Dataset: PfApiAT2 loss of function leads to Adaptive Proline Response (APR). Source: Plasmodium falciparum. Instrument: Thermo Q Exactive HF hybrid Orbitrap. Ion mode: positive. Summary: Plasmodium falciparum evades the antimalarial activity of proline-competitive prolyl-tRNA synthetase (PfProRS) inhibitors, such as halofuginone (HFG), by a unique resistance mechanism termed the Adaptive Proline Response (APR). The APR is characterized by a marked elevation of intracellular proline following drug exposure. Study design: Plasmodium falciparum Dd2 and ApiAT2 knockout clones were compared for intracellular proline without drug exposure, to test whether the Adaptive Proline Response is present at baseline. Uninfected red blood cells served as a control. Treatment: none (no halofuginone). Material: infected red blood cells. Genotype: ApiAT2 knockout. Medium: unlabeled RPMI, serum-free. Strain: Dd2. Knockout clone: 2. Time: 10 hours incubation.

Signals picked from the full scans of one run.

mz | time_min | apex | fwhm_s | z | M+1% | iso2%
754.535 | 5.68 | 8.8e5 | 5 | 1 | 46 | -
337.273 | 5.68 | 8.3e5 | 3 | 1 | 21 | -
780.552 | 5.68 | 6.2e5 | 3 | 1 | 47 | -
102.128 | 5.68 | 4.6e5 | 3 | - | - | -
762.561 | 5.68 | 3.2e5 | 3 | 1 | 46 | 26
752.520 | 5.69 | 5.7e5 | 3 | 1 | 39 | -
330.300 | 5.69 | 4.8e5 | 5 | 1 | 24 | -
214.081 | 5.69 | 3.0e5 | 5 | - | - | -
124.087 | 5.70 | 2.0e6 | 5 | - | - | -
384.114 | 5.70 | 8.6e5 | 5 | 1 | 19 | -
186.211 | 5.70 | 8.8e5 | 8 | - | - | -
362.341 | 5.70 | 3.9e5 | 4 | - | - | -
697.210 | 5.70 | 3.6e5 | 2 | - | - | -
782.496 | 5.70 | 2.7e5 | 5 | 1 | 46 | -
182.985 | 5.71 | 2.1e6 | 2 | 1 | 4 | -
159.969 | 5.71 | 6.0e5 | 2 | - | - | -
758.567 | 5.71 | 1.5e6 | 3 | 1 | 44 | -
118.065 | 5.71 | 9.3e5 | 4 | - | - | -
785.514 | 5.71 | 4.1e5 | 5 | - | - | -
83.576 | 5.71 | 2.7e5 | 2 | - | - | -
786.526 | 5.72 | 1.7e6 | 5 | 1 | 43 | -
760.582 | 5.72 | 1.3e6 | 3 | 1 | 52 | 15
756.551 | 5.72 | 1.1e6 | 2 | 1 | 51 | -
328.320 | 5.72 | 5.6e5 | 4 | - | - | -
214.100 | 5.72 | 3.0e5 | 4 | - | - | -
603.534 | 5.72 | 2.7e5 | 7 | - | - | -
788.542 | 5.72 | 2.9e6 | 5 | 1 | 44 | 20
784.511 | 5.72 | 9.9e5 | 5 | - | - | -
108.081 | 5.72 | 8.5e5 | 4 | - | - | -
571.428 | 5.72 | 7.5e5 | 4 | 2 | 58 | -
187.218 | 5.72 | 6.1e5 | 3 | - | - | -
239.248 | 5.72 | 5.2e5 | 4 | - | - | -
734.531 | 5.72 | 4.2e5 | 5 | 1 | 41 | -
587.366 | 5.72 | 4.0e5 | 2 | 2 | 49 | -
107.070 | 5.72 | 3.5e5 | 61 | - | - | -
314.341 | 5.72 | 3.4e5 | 6 | - | - | -
736.547 | 5.72 | 3.1e5 | 3 | - | - | -
678.175 | 5.72 | 2.8e5 | 5 | - | - | -
583.324 | 5.73 | 5.0e5 | 3 | - | - | -
791.599 | 5.74 | 3.1e5 | 3 | 1 | 53 | -
730.537 | 5.75 | 2.0e6 | 3 | 1 | 50 | -
762.526 | 5.75 | 5.5e5 | 6 | - | - | -
102.128 | 5.75 | 5.2e5 | 4 | - | - | -
86.095 | 5.75 | 2.8e5 | 4 | - | - | -
760.511 | 5.75 | 6.1e5 | 3 | 1 | 29 | -
83.576 | 5.75 | 5.8e5 | 4 | - | - | -
581.308 | 5.75 | 4.4e5 | 3 | 1 | 28 | -
137.046 | 5.75 | 3.7e5 | 1 | - | - | -
601.334 | 5.75 | 2.7e5 | 3 | - | - | -
407.412 | 5.75 | 3.3e6 | 3 | 1 | 28 | 26
187.218 | 5.75 | 1.0e6 | 3 | 1 | 15 | -
766.535 | 5.75 | 9.0e5 | 1 | 1 | 47 | -
740.521 | 5.75 | 6.9e5 | 1 | - | - | -
728.521 | 5.75 | 6.0e5 | 3 | 1 | 44 | -
768.551 | 5.75 | 5.6e5 | 2 | 1 | 53 | -
745.555 | 5.75 | 5.5e5 | 1 | - | - | -
314.305 | 5.75 | 4.7e5 | 6 | 1 | 27 | -
256.299 | 5.75 | 4.1e5 | 7 | - | - | -
697.209 | 5.75 | 3.4e5 | 3 | - | - | -
618.181 | 5.75 | 2.7e5 | 1 | - | - | -
348.289 | 5.76 | 1.2e6 | 9 | - | - | -
118.065 | 5.76 | 9.5e5 | 3 | - | - | -
369.428 | 5.76 | 7.9e5 | 4 | - | - | -
386.398 | 5.76 | 3.3e5 | 2 | - | - | -
350.305 | 5.77 | 6.8e5 | 11 | - | - | -
705.524 | 5.77 | 3.2e5 | 3 | - | - | -
86.096 | 5.78 | 3.8e5 | 3 | - | - | -
368.424 | 5.78 | 2.3e6 | 5 | - | - | -
124.087 | 5.78 | 2.2e6 | 5 | - | - | -
704.521 | 5.78 | 8.1e5 | 3 | - | - | -
217.107 | 5.78 | 3.3e5 | 2 | - | - | -
302.296 | 5.78 | 2.7e5 | 5 | - | - | -
130.159 | 5.79 | 1.9e6 | 2 | 1 | 11 | -
615.179 | 5.79 | 1.5e6 | 5 | - | - | -
270.315 | 5.79 | 1.4e6 | 6 | 1 | 21 | -
286.310 | 5.79 | 6.0e5 | 5 | - | - | -
216.096 | 5.79 | 3.0e5 | 3 | - | - | -
159.969 | 5.79 | 2.7e6 | 1 | - | - | -
172.956 | 5.79 | 1.6e6 | 1 | - | - | -
98.512 | 5.79 | 1.3e6 | 1 | - | - | -
131.930 | 5.79 | 1.2e6 | 1 | - | - | -
113.964 | 5.79 | 1.1e6 | 1 | - | - | -
108.081 | 5.79 | 8.0e5 | 25 | - | - | -
110.020 | 5.79 | 5.8e5 | 1 | - | - | -
138.995 | 5.79 | 5.7e5 | 1 | - | - | -
174.953 | 5.79 | 4.2e5 | 2 | - | - | -
186.981 | 5.79 | 3.9e5 | 1 | - | - | -
133.927 | 5.79 | 3.8e5 | 1 | - | - | -
139.963 | 5.79 | 3.6e5 | 1 | - | - | -
149.940 | 5.79 | 3.4e5 | 1 | - | - | -
140.996 | 5.79 | 3.2e5 | 1 | - | - | -
139.988 | 5.79 | 3.2e5 | 2 | - | - | -
180.990 | 5.79 | 3.1e5 | 1 | - | - | -
200.972 | 5.79 | 2.6e5 | 2 | - | - | -
212.074 | 5.80 | 3.6e5 | 52 | - | - | -
555.292 | 5.80 | 5.3e5 | 3 | 1 | 31 | -
513.322 | 5.80 | 3.7e5 | 3 | - | - | -
557.413 | 5.80 | 3.5e5 | 4 | 2 | 69 | -
326.378 | 5.82 | 7.0e5 | 4 | 1 | 34 | -
214.079 | 5.82 | 3.4e5 | 6 | - | - | -
